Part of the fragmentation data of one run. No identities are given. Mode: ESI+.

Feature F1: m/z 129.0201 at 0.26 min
strong (>30%): 86.9932 84.0802 105.0036 88.9886
medium (5-30%): 106.9998 96.9870 123.0154 100.0257 116.9719 85.0841 87.9948 118.0367 83.0082 111.0112 82.0129 97.9860 112.9721 129.0187 106.0045 82.0339
weak (<5%): 110.0068

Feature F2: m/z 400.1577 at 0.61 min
strong (>30%): 137.0464 132.0762 90.0553
medium (5-30%): 110.0351 136.0624

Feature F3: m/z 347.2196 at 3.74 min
strong (>30%): 347.2196
medium (5-30%): 91.0548 133.1045 129.0687 105.0443 105.0693 79.0539 155.0886 145.0664 175.0765 331.2098 181.1026 95.0836 143.0885 156.1148 236.9012 135.0428 137.0405 119.0915 161.0974 84.0831 92.0591 90.9494 81.0739 116.0625 161.0594 268.1017 83.0465 109.0643 247.1335 85.0300 219.1393 149.0592 219.0145 282.2759 327.2406

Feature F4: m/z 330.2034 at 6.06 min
strong (>30%): 124.0872 165.1141 207.1232 83.0605
medium (5-30%): 148.0870 279.2448 94.9447 244.1142 206.1449 85.0658 190.0965 230.1342 143.1183 149.0907 253.8984

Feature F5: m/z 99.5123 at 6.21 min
strong (>30%): 97.0107
medium (5-30%): 98.0098 89.0007

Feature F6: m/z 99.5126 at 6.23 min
strong (>30%): 97.0085 89.0043 92.9460 88.0050
medium (5-30%): 98.0084

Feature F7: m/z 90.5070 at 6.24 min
strong (>30%): 88.0043
medium (5-30%): 85.5046 76.4971 88.9327

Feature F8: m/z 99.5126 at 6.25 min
strong (>30%): 97.0092 88.0052
medium (5-30%): 98.0073 78.9986 87.9690 74.9342 89.0031

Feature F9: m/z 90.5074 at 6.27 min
strong (>30%): 82.0565 89.0039 88.0081

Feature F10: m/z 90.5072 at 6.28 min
strong (>30%): 88.0021 85.4990
medium (5-30%): 88.0504

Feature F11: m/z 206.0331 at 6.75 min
strong (>30%): 84.9593 98.9848
medium (5-30%): 113.9682 107.9449 131.0024 132.9646 136.9348 186.9613 107.0604 145.9395 135.0097 123.0837 97.9585 117.9602 124.0871 86.9736
weak (<5%): 165.0073

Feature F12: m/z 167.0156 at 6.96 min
strong (>30%): 84.9603 124.0887
medium (5-30%): 103.0541 102.9691 83.0593 83.9311 99.9332 101.9399 149.0636 85.9624 96.0729 104.9693 126.0273 116.9689 93.0690 100.9361 79.0550 103.9556
weak (<5%): 119.0638 81.0862

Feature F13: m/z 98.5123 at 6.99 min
strong (>30%): 87.0044 96.0109 90.9469 97.0065
medium (5-30%): 81.0313

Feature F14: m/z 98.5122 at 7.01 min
strong (>30%): 87.0054
medium (5-30%): 96.0108 97.0097 83.0847 89.9628 88.0018

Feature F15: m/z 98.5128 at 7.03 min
strong (>30%): 87.0043
medium (5-30%): 90.9484 96.0093
weak (<5%): 86.0049

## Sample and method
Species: Mus musculus
MS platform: maXis
Study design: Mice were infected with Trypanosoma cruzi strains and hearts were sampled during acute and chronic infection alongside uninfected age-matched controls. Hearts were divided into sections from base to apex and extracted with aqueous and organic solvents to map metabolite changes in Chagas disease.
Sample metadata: health: acute Trypanosoma cruzi infection (Chagas disease); material: heart tissue
Project: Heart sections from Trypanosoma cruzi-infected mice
